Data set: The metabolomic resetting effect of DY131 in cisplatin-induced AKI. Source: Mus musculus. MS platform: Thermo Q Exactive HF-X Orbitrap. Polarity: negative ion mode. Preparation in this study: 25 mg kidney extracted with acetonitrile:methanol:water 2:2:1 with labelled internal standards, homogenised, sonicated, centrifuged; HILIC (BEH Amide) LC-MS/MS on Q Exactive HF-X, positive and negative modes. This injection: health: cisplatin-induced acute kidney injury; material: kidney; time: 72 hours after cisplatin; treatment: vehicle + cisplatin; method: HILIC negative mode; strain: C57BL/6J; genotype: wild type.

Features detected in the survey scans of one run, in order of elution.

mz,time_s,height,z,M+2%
221.971,260,9.1e4,-,-
86.024,260,6.4e4,-,-
150.055,260,3.7e4,-,-
181.050,260,2.1e4,-,-
293.176,260,1.6e4,-,-
242.078,261,1.7e5,-,-
109.039,261,7.6e4,-,-
185.056,261,4.4e4,-,-
451.089,261,2.4e4,-,-
174.076,262,2.2e5,-,-
199.071,262,6.9e4,-,-
280.236,262,2.9e4,-,-
235.973,262,1.9e4,-,-
153.029,264,2.9e5,-,-
643.286,264,1.5e5,-,-
306.058,264,9.6e4,-,-
200.092,264,5.8e4,-,-
190.035,264,1.5e4,-,-
230.102,264,2.7e5,-,-
177.033,264,2.3e5,-,-
152.034,264,1.2e5,-,-
319.139,264,1.1e5,-,-
129.018,264,7.9e4,-,-
218.041,264,6.1e4,-,-
520.267,264,6.0e4,-,-
293.099,264,5.5e4,-,-
308.077,264,3.6e4,-,-
258.134,264,1.9e4,-,-
264.073,264,1.7e4,-,-
96.959,265,1.5e5,-,-
119.975,265,1.3e5,-,-
95.951,265,9.1e4,-,-
143.107,265,4.9e4,-,-
311.168,265,3.5e4,-,-
297.243,265,1.9e4,-,-
225.149,265,1.6e4,-,-
110.035,266,1.4e5,-,-
103.980,266,4.3e4,-,-
503.258,266,4.0e4,-,-
191.978,266,3.6e4,-,-
172.957,266,3.1e4,-,-
163.017,266,1.7e4,-,-
202.107,267,1.7e5,-,-
307.103,267,1.6e5,-,-
131.070,267,1.0e5,-,-
288.017,267,5.5e4,-,-
82.953,267,2.9e4,-,-
216.087,267,1.9e4,-,-
595.288,268,2.2e5,1,-
144.029,268,1.6e5,-,-
126.018,268,1.0e5,-,-
522.284,268,9.0e4,-,-
510.092,268,7.5e4,-,-
179.037,268,5.0e4,-,-
437.266,268,4.7e4,-,-
252.978,268,2.4e4,-,-
329.014,268,2.3e4,-,-
209.023,268,1.9e4,-,-
114.001,269,8.3e4,-,-
238.021,269,3.8e4,-,-
88.039,270,1.4e5,-,-
206.048,270,7.0e4,-,-
571.287,270,5.5e4,-,-
402.070,270,5.2e4,-,-
82.029,270,3.0e4,-,-
423.125,270,2.9e4,-,-
116.933,271,2.6e5,-,-
188.092,271,8.4e4,-,-
86.006,271,7.8e4,-,-
147.065,271,6.8e4,-,-
362.049,271,2.7e4,-,-
203.868,271,2.6e4,-,-
383.076,271,2.5e4,-,-
284.267,271,2.4e4,-,-
455.081,271,1.7e4,-,-
496.268,272,1.9e5,1,-
140.034,272,1.8e5,-,-
94.979,272,7.8e4,-,-
205.866,272,2.4e4,-,-
445.058,272,2.2e4,-,-
168.066,272,1.9e4,-,-
167.118,272,1.7e4,-,-
208.984,272,1.4e4,-,-
170.045,273,7.3e4,-,-
132.867,273,6.3e4,-,-
226.996,273,6.0e4,-,-
160.039,273,3.0e4,-,-
199.169,273,2.5e4,-,-
184.061,273,2.2e4,-,-
235.181,273,1.6e4,-,-
597.304,274,2.2e5,-,-
134.864,274,4.7e4,-,-
482.288,274,2.5e4,-,-
363.166,275,3.6e4,-,-
282.251,275,2.9e4,-,-
220.082,275,2.0e4,-,-
283.077,276,2.4e5,-,-
256.058,276,1.2e5,-,-
218.006,276,9.4e4,1,-
236.078,276,4.8e4,-,-
